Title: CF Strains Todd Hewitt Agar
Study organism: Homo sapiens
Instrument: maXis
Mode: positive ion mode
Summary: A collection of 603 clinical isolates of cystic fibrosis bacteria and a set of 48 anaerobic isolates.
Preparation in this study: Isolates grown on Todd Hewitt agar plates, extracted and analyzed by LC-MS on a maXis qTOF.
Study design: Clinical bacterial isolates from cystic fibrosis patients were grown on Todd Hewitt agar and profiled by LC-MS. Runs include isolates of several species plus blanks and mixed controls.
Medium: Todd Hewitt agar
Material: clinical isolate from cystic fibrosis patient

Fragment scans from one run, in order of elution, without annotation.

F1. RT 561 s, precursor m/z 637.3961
strong (>30%): 211.0977 637.3907
medium (5-30%): 44.9644 105.0689 117.0970 139.0449 179.1193 180.1184 193.0877 195.0104 201.0865 205.1122 212.0998 237.1074 237.1380 244.1659 250.1915 252.8903 271.1204 284.8204 287.2708 288.1879 307.7168 320.1852 323.2087 334.1700 335.1683 359.9920 383.2778 384.2280 415.9525 459.2841 515.9850 521.2909 577.3817 635.3757

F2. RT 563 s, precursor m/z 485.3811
strong (>30%): 485.3835
medium (5-30%): 107.0894 134.0164 182.8931 183.0625 186.9452 205.1978 213.0889 249.2116 252.8684 263.1594 277.1493 313.2690 323.1947 360.1771 373.1992 374.2017 376.7870 377.7716 381.1945 383.3326 385.3163 397.1949 401.2224 401.2661 401.3657 406.8124 413.2287 442.3428 450.4025 453.3521 468.5625 482.4237 483.2420 483.4474 483.4780

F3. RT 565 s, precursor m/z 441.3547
strong (>30%): 441.3566
medium (5-30%): 81.0738 121.1102 125.0245 130.0621 130.0847 132.1219 136.1021 163.1507 165.0990 172.1249 177.0815 184.8914 201.0072 202.8632 206.1009 207.1811 230.2485 231.2088 244.1126 249.0604 263.1233 279.1278 299.1838 316.9134 352.6797 354.0753 362.1558 393.9597 402.2971 407.3287 422.2515 435.7397 438.4946 439.1990 439.3740

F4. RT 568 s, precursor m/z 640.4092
strong (>30%): 203.1298 229.1402 637.4065 640.4059
medium (5-30%): 87.0452 162.9048 175.0139 199.1265 200.1174 204.1241 219.1292 229.2124 249.0904 258.1589 262.1701 263.0979 264.1146 267.0876 268.1098 323.1658 336.9358 339.3960 341.1992 368.3606 418.1487 428.2702 438.3253 441.0014 464.7748 520.9505 573.3643 587.5358 631.7576 637.5920 638.4125

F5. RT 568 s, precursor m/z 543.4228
strong (>30%): 139.0730 167.0682 183.0686 185.0788 258.1334 264.1206 543.4205
medium (5-30%): 109.0633 125.0692 140.0806 163.1133 165.1274 166.0585 190.1208 191.0663 191.1323 200.9512 207.0834 209.0398 225.0740 241.1991 244.0913 246.1143 251.1294 262.2602 267.0854 303.0721 368.2461 370.2582 370.3198 371.2711 381.8120 432.2865 434.2509 457.2839 483.8143

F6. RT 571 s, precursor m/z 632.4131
strong (>30%): 572.3922 632.4135
medium (5-30%): 87.0480 109.0033 162.9074 176.0675 183.1081 184.8945 195.0056 195.0381 199.1293 212.1033 216.1421 217.1474 221.1230 250.1524 251.0865 265.1948 266.1374 278.1362 293.1750 308.1527 308.1936 326.1783 345.2182 355.0680 357.0899 439.3874 460.2684 465.3139 516.3307 521.2047 573.4010 576.3466 593.5842 630.4008

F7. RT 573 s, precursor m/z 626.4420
strong (>30%): 308.1523 355.0679 371.1031 385.1660
medium (5-30%): 78.0071 159.1891 179.1328 219.1051 219.1677 222.8826 223.0663 233.1754 275.1638 281.0498 297.0811 299.0566 303.0102 331.2323 341.0832 346.9826 349.1411 356.0705 359.0313 364.2140 372.0989 373.1007 392.2070 421.8035 430.0934 439.2420 439.2754 441.2182 445.1217 446.1241 568.4261 609.4935

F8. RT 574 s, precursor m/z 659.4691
strong (>30%): 495.2668 551.3259 607.3891 659.4717
medium (5-30%): 97.1039 120.0997 138.9910 145.0483 231.0793 276.7092 283.0822 335.2217 368.2147 368.2539 370.0375 383.1435 425.2740 439.2049 439.2708 440.2129 442.3343 446.7141 482.0670 487.3013 495.0331 496.2752 516.3465 533.3239 542.3666 546.2928 547.4876 560.2549 616.9756 629.4691 655.9232 656.4171

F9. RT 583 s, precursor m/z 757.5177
strong (>30%): 117.0913 757.5081
medium (5-30%): 87.0437 92.9130 132.1041 157.1203 164.0078 173.1229 175.1309 175.1487 184.0762 186.1253 187.1299 195.0020 197.1162 200.1179 215.1466 233.1751 272.9160 280.1553 315.2775 340.1718 436.2330 451.8038 560.3873 565.5133 663.4665 680.4640 685.4352 687.4554 712.8830 753.5955 755.0533 755.4394 755.5344 755.6093

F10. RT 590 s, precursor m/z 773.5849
strong (>30%): 773.5856
medium (5-30%): 131.0297 189.0791 195.0010 196.0163 203.1084 218.9200 219.1737 220.1718 224.0677 231.1544 233.1687 312.0557 333.2889 347.9452 364.2586 366.1581 383.2422 383.3434 385.1738 413.2628 415.3116 435.1964 482.3019 487.3180 497.3380 499.3275 511.3707 527.3016 551.3321 560.3998 579.5369 580.5641 645.4458 659.4295 756.6100

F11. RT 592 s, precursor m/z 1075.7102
strong (>30%): 413.2659 685.4361 686.4346
medium (5-30%): 195.1296 260.3160 296.9260 413.3170 414.2694 437.1232 457.9343 647.0533 648.4194 685.5273 686.1851 687.4360 689.6367 705.6245 726.4440 850.3344 976.2753
weak (<5%): 98.0503 334.7316 448.7538 523.0077 630.9681 635.3650 659.4505 659.7875 682.1501 685.0555 685.3469 685.5859 686.7527 707.4210 735.5972 1022.9769

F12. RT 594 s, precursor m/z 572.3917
strong (>30%): 266.1368 400.2512 460.2696 572.3959
medium (5-30%): 142.8253 149.0627 156.1633 176.0620 177.0893 185.1125 193.1201 202.1215 217.1617 220.1351 221.1151 230.1138 246.0734 248.1280 267.1442 289.1411 309.1967 317.1662 330.1463 348.1348 348.3532 355.9596 394.3585 413.2659 457.3090 461.2696 461.2998 512.3724 513.3679 514.3736 569.4257 570.4185
